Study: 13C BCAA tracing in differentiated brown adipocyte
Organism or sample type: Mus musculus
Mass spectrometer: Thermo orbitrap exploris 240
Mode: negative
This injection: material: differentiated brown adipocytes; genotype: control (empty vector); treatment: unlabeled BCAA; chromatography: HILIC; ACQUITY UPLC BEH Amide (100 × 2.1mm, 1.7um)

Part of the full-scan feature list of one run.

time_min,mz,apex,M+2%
4.27,272.0349,1.2e5,-
4.29,190.0371,8.8e5,-
4.29,261.0748,8.7e4,-
4.30,117.0558,9.2e5,-
4.30,129.0194,2.4e5,-
4.30,253.0329,2.3e5,-
4.30,216.9813,2.1e5,-
4.30,267.0737,1.9e5,-
4.30,164.0214,1.2e5,-
4.30,87.0451,9.1e4,-
4.36,217.0031,5.8e5,-
4.36,192.9586,8.6e4,-
4.37,114.9364,1.1e5,-
4.40,203.0736,3.4e5,-
4.40,277.0243,2.3e5,-
4.41,209.9491,9.8e5,-
4.43,197.8081,1.2e6,-
4.43,195.8110,9.0e5,-
4.43,243.9682,4.5e5,-
4.43,171.8887,2.0e5,-
4.43,114.0244,1.9e5,-
4.43,221.8005,1.5e5,-
4.44,203.0868,1.2e6,-
4.44,71.0139,8.9e5,-
4.44,201.0708,5.9e5,-
4.44,787.2839,5.0e5,-
4.44,307.0350,4.4e5,-
4.44,217.0120,4.3e5,-
4.44,433.1439,3.3e5,-
4.44,239.0773,1.9e5,-
4.44,146.9831,1.9e5,-
4.44,185.0124,1.4e5,-
4.44,267.0723,1.3e5,-
4.46,119.0350,6.1e5,-
4.46,114.0197,3.5e5,-
4.46,287.9898,3.0e5,-
4.46,192.9983,1.6e5,-
4.47,288.9863,1.2e6,-
4.47,92.9279,8.9e5,-
4.47,187.0365,8.7e5,-
4.47,94.9251,8.0e5,-
4.47,263.0594,7.5e5,-
4.47,155.0099,6.8e5,-
4.47,222.0122,5.3e5,-
4.47,182.9301,5.1e5,-
4.47,125.0012,4.0e5,-
4.47,270.9755,3.9e5,-
4.47,488.0918,3.8e5,-
4.47,163.8404,3.5e5,-
4.47,165.8374,3.4e5,-
4.47,272.0350,2.9e5,-
4.47,157.1234,1.7e5,-
4.47,201.0181,1.4e5,-
4.47,208.9346,1.3e5,-
4.48,247.0138,2.3e5,-
4.48,160.0615,2.0e5,-
4.48,213.0212,1.6e5,-
4.50,171.0276,5.3e5,-
4.50,283.2644,2.3e5,-
4.50,118.9926,1.2e5,-
4.51,189.0576,5.2e5,-
4.51,174.0021,3.0e5,-
4.51,225.9268,1.8e5,-
4.51,251.0747,1.6e5,-
4.51,256.2365,1.2e5,-
4.51,179.0382,1.2e5,-
4.51,156.9123,1.2e5,-
4.54,244.0262,2.2e5,-
4.54,189.9711,1.3e5,-
4.54,188.0614,1.2e5,-
4.54,134.0083,1.2e5,-
4.54,165.9815,8.8e4,-
4.56,216.9902,2.4e5,-
4.56,325.0893,2.3e5,-
4.56,100.0040,1.5e5,-
4.56,253.0329,1.5e5,-
4.56,214.0156,1.5e5,-
4.59,101.0244,9.0e5,-
4.59,284.0625,3.7e5,-
4.59,117.0558,3.3e5,-
4.59,189.0405,2.6e5,-
4.59,129.0194,1.5e5,-
4.60,103.0398,1.1e6,-
4.60,201.0577,1.9e5,-
4.60,160.0615,1.8e5,-
4.63,188.0454,8.5e5,-
4.63,200.0614,7.5e5,32
4.63,190.0371,7.4e5,-
4.63,92.9280,6.2e5,-
4.63,257.0436,5.8e5,-
4.63,134.8947,4.3e5,-
4.63,169.8336,4.0e5,-
4.63,94.9251,3.7e5,-
4.63,165.8374,3.6e5,-
4.63,163.8403,3.1e5,-
4.63,273.0666,2.7e5,-
4.63,309.0433,2.6e5,-
4.63,96.9698,2.6e5,-
4.63,491.0913,2.4e5,-
4.63,286.0506,2.3e5,-
4.63,170.0239,2.3e5,-
4.63,269.0547,2.0e5,-
4.63,161.0600,1.8e5,-
4.63,171.8886,1.7e5,-
4.63,259.0404,1.7e5,-
4.63,330.9192,1.7e5,-
4.63,197.0368,1.5e5,-
4.63,150.9804,1.5e5,-
4.63,263.0594,1.3e5,-
4.63,275.0346,1.3e5,-
4.63,321.1128,1.3e5,-
4.63,136.8917,1.3e5,-
4.63,222.0120,1.1e5,-
4.63,297.0319,1.1e5,-
4.63,156.0070,1.1e5,-
4.63,143.0346,9.2e4,-
4.63,171.8312,8.8e4,-
4.63,155.0463,8.7e4,-
4.63,98.9669,8.6e4,-
4.63,168.8363,8.0e4,-
4.63,210.9500,7.9e4,-
4.63,134.8648,7.9e4,-
4.64,217.0031,7.1e5,-
4.64,119.0350,3.5e5,-
4.64,215.0538,1.8e5,-
4.64,164.0214,1.5e5,-
4.64,296.0738,1.4e5,-
4.64,261.0293,1.2e5,-
4.64,281.0603,1.0e5,-
4.65,98.0248,6.8e5,-
4.65,164.0387,3.1e5,-
4.65,124.9841,1.4e5,-
4.67,101.0244,1.0e6,-
4.68,134.0473,8.8e5,-
4.68,111.0201,4.9e5,-
4.68,599.3211,1.6e5,-
4.68,129.0306,1.4e5,-
4.69,526.1657,6.5e5,4
4.69,597.3052,2.8e5,-
4.71,585.3052,1.5e5,-
4.71,127.0013,9.0e4,-
4.72,242.0784,2.9e5,-
4.74,197.0429,3.7e5,-
4.75,243.0623,1.2e6,-
4.75,306.0582,3.6e5,-
4.75,571.2894,1.9e5,-
4.75,328.0402,1.2e5,-
4.76,299.0064,1.3e5,-
4.76,219.9776,1.0e5,-
4.78,569.2735,1.1e5,-
4.79,134.0473,1.2e6,-
4.79,217.0031,9.3e5,-
4.79,221.0124,3.8e5,-
4.79,119.0350,3.2e5,-
4.79,163.8403,1.2e5,-
4.79,170.8333,1.1e5,-
4.79,229.0078,1.0e5,-
4.79,165.8374,9.4e4,-
4.79,190.8594,8.1e4,-
4.80,192.9586,1.1e5,-
4.80,174.9925,8.6e4,-
4.83,185.0126,1.6e5,-
4.83,88.0040,1.5e5,-
4.83,126.0197,1.4e5,-
4.83,194.9060,1.2e5,-
4.85,321.0917,4.3e5,-
4.85,305.0564,3.3e5,-
4.85,368.0515,2.3e5,-
4.85,99.0064,1.1e5,-
4.85,143.9915,1.0e5,-
4.89,197.0430,5.8e5,-
4.90,116.9725,1.2e5,-
4.92,155.0018,6.1e5,-
4.93,341.0834,1.6e5,-
4.93,182.9887,9.5e4,-
4.94,124.9841,1.5e5,-
4.94,276.0661,1.4e5,-
4.94,314.0651,1.0e5,-
4.96,246.0749,6.3e5,-
4.96,87.0200,5.5e5,-
4.96,351.1322,2.5e5,-
4.96,322.0611,1.9e5,-
4.96,293.1761,1.6e5,-
4.96,204.0641,1.6e5,-
4.96,249.0493,1.5e5,-
4.96,179.0381,1.4e5,-
4.96,117.0194,1.2e5,-
4.96,260.0596,1.2e5,-
4.96,262.0488,1.2e5,-
4.96,116.0354,1.2e5,-
4.96,148.0486,1.0e5,-
4.96,275.0346,9.6e4,-
4.96,227.0674,9.1e4,-
4.96,427.1187,8.5e4,-
4.97,171.1157,7.5e5,-
4.97,123.9021,7.1e5,-
4.97,261.0414,4.5e5,-
4.97,344.1347,4.1e5,-
4.97,202.0723,3.8e5,-
4.97,114.9363,3.7e5,-
